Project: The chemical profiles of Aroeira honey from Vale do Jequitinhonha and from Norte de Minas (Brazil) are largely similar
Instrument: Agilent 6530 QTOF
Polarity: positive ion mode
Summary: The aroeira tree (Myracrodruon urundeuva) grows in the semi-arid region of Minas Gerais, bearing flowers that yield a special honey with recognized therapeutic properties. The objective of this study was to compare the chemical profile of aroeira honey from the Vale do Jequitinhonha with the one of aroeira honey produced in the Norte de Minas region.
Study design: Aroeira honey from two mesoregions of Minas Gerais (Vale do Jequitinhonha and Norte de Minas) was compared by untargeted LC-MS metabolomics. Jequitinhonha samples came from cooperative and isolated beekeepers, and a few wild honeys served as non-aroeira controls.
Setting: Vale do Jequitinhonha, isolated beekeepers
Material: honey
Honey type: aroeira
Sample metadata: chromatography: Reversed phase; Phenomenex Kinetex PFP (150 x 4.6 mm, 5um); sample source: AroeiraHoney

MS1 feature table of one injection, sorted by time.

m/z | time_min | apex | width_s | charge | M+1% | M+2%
244.942 | 9.45 | 2.1e3 | 74 | - | - | -
339.085 | 9.45 | 1.8e3 | 4 | - | - | -
257.131 | 9.45 | 1.5e3 | 14 | - | - | -
183.090 | 9.45 | 1.4e3 | 4 | - | - | -
360.137 | 9.45 | 1.3e3 | 9 | - | - | -
485.164 | 9.45 | 1.1e3 | 8 | - | - | -
265.023 | 9.45 | 1.4e3 | 11 | - | - | -
315.160 | 9.46 | 1.4e3 | 8 | - | - | -
170.996 | 9.46 | 9.9e2 | 24 | - | - | -
137.058 | 9.46 | 9.7e2 | 4 | - | - | -
150.113 | 9.47 | 1.9e3 | 4 | - | - | -
242.119 | 9.47 | 1.5e3 | 8 | - | - | -
121.097 | 9.47 | 1.0e3 | 2 | - | - | -
153.140 | 9.47 | 9.8e2 | 10 | - | - | -
287.140 | 9.48 | 3.4e3 | 4 | - | - | -
269.131 | 9.48 | 1.2e3 | 3 | - | - | -
166.088 | 9.48 | 1.1e3 | 3 | - | - | -
245.133 | 9.48 | 9.5e2 | 7 | - | - | -
284.111 | 9.49 | 2.5e3 | 10 | - | - | -
267.119 | 9.49 | 1.0e3 | 6 | - | - | -
186.110 | 9.49 | 1.0e3 | 4 | - | - | -
197.012 | 9.49 | 9.8e2 | 5 | - | - | -
253.138 | 9.49 | 9.7e2 | 5 | - | - | -
371.170 | 9.49 | 9.3e2 | 9 | - | - | -
148.039 | 9.50 | 1.1e3 | 17 | - | - | -
285.120 | 9.50 | 1.1e3 | 5 | - | - | -
407.188 | 9.51 | 2.3e3 | 4 | 1 | 24 | -
303.137 | 9.51 | 2.2e3 | 25 | - | - | -
267.123 | 9.51 | 1.6e3 | 3 | - | - | -
109.078 | 9.51 | 1.0e3 | 5 | - | - | -
124.036 | 9.51 | 1.0e3 | 9 | - | - | -
175.119 | 9.51 | 1.0e3 | 8 | - | - | -
113.060 | 9.51 | 9.2e2 | 10 | - | - | -
373.155 | 9.51 | 1.5e3 | 4 | - | - | -
313.176 | 9.52 | 1.1e3 | 7 | - | - | -
166.960 | 9.52 | 9.8e2 | 16 | - | - | -
337.091 | 9.53 | 2.0e3 | 6 | - | - | -
105.034 | 9.53 | 1.5e3 | 4 | - | - | -
307.075 | 9.53 | 1.3e3 | 6 | - | - | -
140.952 | 9.53 | 9.4e2 | 3 | - | - | -
